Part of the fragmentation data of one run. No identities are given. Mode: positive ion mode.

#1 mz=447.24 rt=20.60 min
mass/charge:
359.0282,329.1767,447.2350,360.0286,361.0262,167.0555,445.3127,347.1877,225.0426,149.0448
RelativeIntensity:
100,65,58,49,40,36,24,19,16,16

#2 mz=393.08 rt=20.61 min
mass/charge:
149.0234,227.2005,173.1326,150.0268,228.2038,167.0341,291.1257,358.0677,263.0421
RelativeIntensity:
100,81,17,11,10,9,6,5,4

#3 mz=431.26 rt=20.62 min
mass/charge:
431.2613,119.0858,135.0805,133.0860,311.2942,329.1766,120.0890,312.2971,347.1883,177.1123
RelativeIntensity:
100,68,31,14,13,10,6,4,4,4

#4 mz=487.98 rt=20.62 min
mass/charge:
329.1770,311.1660,327.1573,246.9219,207.1016,347.1880,241.8596,263.8801,243.8566,227.9034
RelativeIntensity:
100,25,18,16,16,15,14,11,11,11

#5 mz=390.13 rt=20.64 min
mass/charge:
149.0234,285.0094,355.0696,356.0700,286.0098,357.0677,245.9820,287.0068,133.0860,263.9926
RelativeIntensity:
100,70,56,28,23,21,20,18,13,12

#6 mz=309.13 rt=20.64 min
mass/charge:
149.0233,177.0545,150.0265,309.1304
RelativeIntensity:
100,17,12,8

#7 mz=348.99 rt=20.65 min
mass/charge:
98.9846,139.0154,176.9894,272.9825,185.0633,113.0598,174.9920,274.9788,227.2005
RelativeIntensity:
100,28,10,7,6,6,5,4,4

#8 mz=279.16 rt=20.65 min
mass/charge:
179.0000,160.9894,149.0233,118.9428,136.9532,180.0023,177.0051
RelativeIntensity:
100,50,19,16,10,6,5

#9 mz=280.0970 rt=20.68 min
mass/charge:
179.0000,118.9428,160.9893,136.9531,149.0232,180.0023,90.9482,165.0069,57.0707,177.0050
RelativeIntensity:
100,56,50,37,26,7,6,5,5,4

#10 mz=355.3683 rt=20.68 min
mass/charge:
83.0861,97.1016,69.0706,95.0860,57.0707,81.0704,71.0862,111.1171,109.1014,135.1168
RelativeIntensity:
100,86,83,67,67,57,50,46,42,40

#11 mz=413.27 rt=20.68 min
mass/charge:
119.0858,313.2040,413.2672,331.2138,339.2202,301.1405,396.4194,311.1891,133.0860,341.2349
RelativeIntensity:
100,65,39,30,26,24,24,22,21,18

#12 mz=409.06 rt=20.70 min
mass/charge:
171.1379,269.0330,339.2201,321.2092,251.0224,350.9871,348.9895,316.2839,199.1692,254.8882
RelativeIntensity:
100,70,64,46,39,27,23,22,20,20

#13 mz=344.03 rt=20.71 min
mass/charge:
98.9846,174.9921,240.2319,176.9890,250.9998,133.0859,252.9968
RelativeIntensity:
100,46,14,9,9,6,5

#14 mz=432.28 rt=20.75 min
mass/charge:
135.0805,133.0860,311.2939,313.2041,329.1765,127.0728,120.0890,177.1121,299.1893,312.2974
RelativeIntensity:
100,72,62,27,27,23,23,20,19,17

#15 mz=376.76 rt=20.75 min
mass/charge:
245.0694,263.0799,227.2004,375.1973,374.3014,203.0224,289.0046,173.1323,287.0065,288.0073
RelativeIntensity:
100,65,48,35,31,26,25,25,25,23

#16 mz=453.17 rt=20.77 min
mass/charge:
269.0331,251.0225,427.0590,171.1380,199.1693,127.0729,253.1407,320.8304,268.9400,451.2621
RelativeIntensity:
100,54,51,47,45,34,25,23,23,21

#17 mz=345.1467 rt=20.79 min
mass/charge:
98.9847,174.9922,240.2321,89.0603
RelativeIntensity:
100,13,11,9

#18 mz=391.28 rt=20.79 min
mass/charge:
149.0234,357.0678,286.0102,356.0704,287.0073,245.9822,329.1716,285.0093,173.1326,150.0267
RelativeIntensity:
100,18,17,16,15,15,12,11,11,9

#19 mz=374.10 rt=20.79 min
mass/charge:
286.0096,287.0069,285.0094,313.2048,343.0809,357.0672,356.0700,245.0693,288.0070,358.1041
RelativeIntensity:
100,89,56,25,23,22,21,21,18,16

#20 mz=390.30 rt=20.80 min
mass/charge:
149.0234,285.0096,355.0698,356.0703,286.0097,357.0677,287.0073,329.1720,388.2391,245.9819
RelativeIntensity:
100,73,58,36,29,26,20,17,15,14

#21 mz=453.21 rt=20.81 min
mass/charge:
453.2130,269.0331,427.0589,251.0226,171.1379,127.0729,199.1693,435.3335,445.0691,451.2625
RelativeIntensity:
100,25,14,12,11,9,9,6,6,5

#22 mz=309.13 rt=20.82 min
mass/charge:
149.0233,309.1306,177.0546,150.0266,191.0226
RelativeIntensity:
100,26,16,11,6

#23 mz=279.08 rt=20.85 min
mass/charge:
179.0000,160.9894,149.0233,191.0225,118.9428,165.0070,136.9531,209.0331,146.9964,180.0024
RelativeIntensity:
100,46,40,18,16,11,9,7,6,6

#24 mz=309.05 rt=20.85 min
mass/charge:
149.0233,177.0546,150.0266,191.0226
RelativeIntensity:
100,17,12,6

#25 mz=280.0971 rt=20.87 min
mass/charge:
179.0000,149.0232,118.9428,160.9894,136.9532,165.0069,100.9914,191.0225,57.0707,146.9963
RelativeIntensity:
100,57,53,46,34,22,13,13,12,11

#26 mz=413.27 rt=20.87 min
mass/charge:
119.0858,313.2040,339.2201,341.2358,413.2684,331.2146,301.1404,311.1891,396.4196,321.2093
RelativeIntensity:
100,98,65,53,51,48,38,36,31,28

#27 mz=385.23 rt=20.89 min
mass/charge:
313.2045,311.1890,331.2150,341.2357,174.9921,299.1889,293.1782,314.2079,295.1927,368.3880
RelativeIntensity:
100,40,39,24,24,20,20,18,16,14

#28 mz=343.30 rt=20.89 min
mass/charge:
98.9847,174.9922,240.2321,133.0860,251.0000,241.2354,114.0917,299.1892,303.1835
RelativeIntensity:
100,55,44,14,11,8,8,5,4

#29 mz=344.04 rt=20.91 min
mass/charge:
98.9847,174.9922,240.2320,176.9890,250.9999,133.0860,114.0916,241.2354,252.9967
RelativeIntensity:
100,45,26,9,8,6,5,5,4

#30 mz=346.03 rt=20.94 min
mass/charge:
98.9847,174.9922,176.9892,250.9999,252.9969
RelativeIntensity:
100,36,15,5,5

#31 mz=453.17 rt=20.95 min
mass/charge:
269.0330,427.0591,127.0728,251.0223,199.1691,445.0699,171.1381,451.2600,435.3330,253.1410
RelativeIntensity:
100,64,49,47,34,28,21,21,20,19

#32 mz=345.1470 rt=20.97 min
mass/charge:
98.9847,240.2322,174.9921,89.0603,343.2087,114.0918
RelativeIntensity:
100,15,14,5,4,4

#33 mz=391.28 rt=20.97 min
mass/charge:
149.0235,357.0678,356.0702,286.0098,287.0071,329.1719,269.0331,285.0094,245.9819,173.1326
RelativeIntensity:
100,22,21,20,20,18,16,12,12,12

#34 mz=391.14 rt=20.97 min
mass/charge:
149.0234,329.1718,356.0703,286.0096,269.0330,357.0679,287.0073,225.0426,285.0092,223.0636
RelativeIntensity:
100,19,17,16,16,15,14,13,10,10

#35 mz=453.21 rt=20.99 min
mass/charge:
453.2127,269.0331,251.0225,427.0592,127.0729,199.1693,451.2625,445.0690,225.0430,253.1407
RelativeIntensity:
100,32,17,13,8,7,6,6,6,5

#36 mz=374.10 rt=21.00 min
mass/charge:
286.0099,287.0070,285.0094,343.0810,313.2045,356.0702,245.0696,358.1043,357.0676,288.0075
RelativeIntensity:
100,95,58,34,26,25,24,22,20,19

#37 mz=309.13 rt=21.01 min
mass/charge:
149.0233,309.1306,177.0546,150.0266,191.0226
RelativeIntensity:
100,33,16,12,7

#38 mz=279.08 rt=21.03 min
mass/charge:
179.0001,160.9895,149.0233,191.0226,118.9428,165.0070,136.9532,146.9964,209.0331,237.0278
RelativeIntensity:
100,49,30,24,17,15,10,8,8,6

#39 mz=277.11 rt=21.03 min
mass/charge:
149.0233,191.0227,165.0071,209.0332,177.0049,237.0280,146.9965,183.0177,100.9914,203.0226
RelativeIntensity:
100,71,42,23,21,20,18,16,15,15

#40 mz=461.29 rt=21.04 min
mass/charge:
359.0284,461.2910,360.0287,313.2045,167.0556,329.1726,157.0814,299.1895,225.0428,149.0428
RelativeIntensity:
100,37,34,13,13,12,10,9,7,7

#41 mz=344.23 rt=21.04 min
mass/charge:
98.9847,174.9922,240.2321,133.0860,176.9891,114.0916,250.9998,241.2356,252.9971
RelativeIntensity:
100,43,35,11,9,8,8,6,5

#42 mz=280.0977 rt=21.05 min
mass/charge:
179.0001,118.9428,160.9895,136.9532,149.0232,165.0070,191.0226,100.9914,146.9964,183.0176
RelativeIntensity:
100,53,53,42,38,36,20,18,15,12

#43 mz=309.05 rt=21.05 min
mass/charge:
149.0233,177.0546,150.0266,191.0226,165.0070,237.0279
RelativeIntensity:
100,17,12,9,4,4

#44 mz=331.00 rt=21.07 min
mass/charge:
98.9846,329.1722,245.0694,217.0472,174.9919,176.9890,263.0801,313.2047
RelativeIntensity:
100,14,10,7,7,7,6,5

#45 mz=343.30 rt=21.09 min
mass/charge:
240.2321,98.9847,174.9922,133.0860,241.2352,114.0917,251.0001,299.1891,303.1828,285.1725
RelativeIntensity:
100,70,36,24,17,16,8,8,7,7

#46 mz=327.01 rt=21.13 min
mass/charge:
98.9846,174.9921,217.0471
RelativeIntensity:
100,13,8

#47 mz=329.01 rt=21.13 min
mass/charge:
98.9846,174.9921,217.0470,176.9891
RelativeIntensity:
100,11,8,4

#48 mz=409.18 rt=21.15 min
mass/charge:
409.1833,269.0332,339.2206,251.0226,321.2094,225.0433,319.1931,309.1310,270.0365,245.0701
RelativeIntensity:
100,58,40,37,31,9,8,8,7,7

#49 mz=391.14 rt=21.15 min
mass/charge:
149.0234,329.1715,357.0679,356.0703,286.0099,269.0330,287.0071,285.0093,225.0428,245.9819
RelativeIntensity:
100,22,19,19,19,17,16,12,10,10

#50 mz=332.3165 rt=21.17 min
mass/charge:
98.9847,245.0694,263.0801,332.3145,203.0228,284.2945,313.2046,91.0548,57.0708,221.0330
RelativeIntensity:
100,20,14,13,12,12,11,6,5,5

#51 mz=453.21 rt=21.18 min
mass/charge:
453.2127,269.0331,251.0226,427.0588,225.0433,199.1692,270.0364,253.1405,445.0692,435.3337
RelativeIntensity:
100,46,21,13,9,8,6,6,5,5

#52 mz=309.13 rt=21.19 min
mass/charge:
149.0233,309.1306,177.0546,150.0266,191.0226
RelativeIntensity:
100,24,16,12,8

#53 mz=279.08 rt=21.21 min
mass/charge:
179.0001,160.9895,149.0233,191.0225,165.0070,118.9428,146.9964,136.9532,209.0331,237.0279
RelativeIntensity:
100,50,33,30,18,17,11,10,9,8

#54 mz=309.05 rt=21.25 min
mass/charge:
149.0233,177.0545,150.0265,191.0225
RelativeIntensity:
100,17,11,8

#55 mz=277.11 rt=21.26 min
mass/charge:
149.0233,191.0226,165.0070,209.0332,237.0279,183.0177,177.0050,146.9964,173.0120,100.9914
RelativeIntensity:
100,90,54,27,25,22,22,21,18,18

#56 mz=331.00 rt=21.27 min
mass/charge:
98.9847,329.1721,245.0694,217.0475,174.9923,176.9892,263.0804,313.2049
RelativeIntensity:
100,18,10,10,8,7,6,5

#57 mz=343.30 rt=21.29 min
mass/charge:
98.9847,240.2321,174.9923,133.0860,114.0917,241.2352,250.9998,299.1884,177.1123,129.0546
RelativeIntensity:
100,93,53,30,19,16,10,8,6,6

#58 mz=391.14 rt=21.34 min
mass/charge:
149.0234,329.1718,269.0329,356.0704,286.0097,357.0674,389.3144,287.0071,231.0535,251.0225
RelativeIntensity:
100,23,20,20,17,16,15,15,11,11

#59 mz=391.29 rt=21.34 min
mass/charge:
149.0233,269.0329,329.1714,357.0673,356.0706,286.0096,287.0070,389.3140,251.0223,225.0428
RelativeIntensity:
100,22,21,15,15,14,13,13,13,12

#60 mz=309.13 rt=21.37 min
mass/charge:
149.0233,177.0546,309.1306,150.0266,191.0226
RelativeIntensity:
100,16,16,12,5

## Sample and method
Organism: Theonella swinhoei
Acquired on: Q Exactive
Preparation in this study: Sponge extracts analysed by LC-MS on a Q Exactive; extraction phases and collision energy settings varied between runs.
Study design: Extracts of Theonella swinhoei (white chemotype) sponges from Israel and Japan were analysed by LC-MS to study production of theonellamide peptides. Runs cover whole sponge, separated cell fractions and different extraction or acquisition settings.
Dataset: Theonella swinhoei (white chemotype)
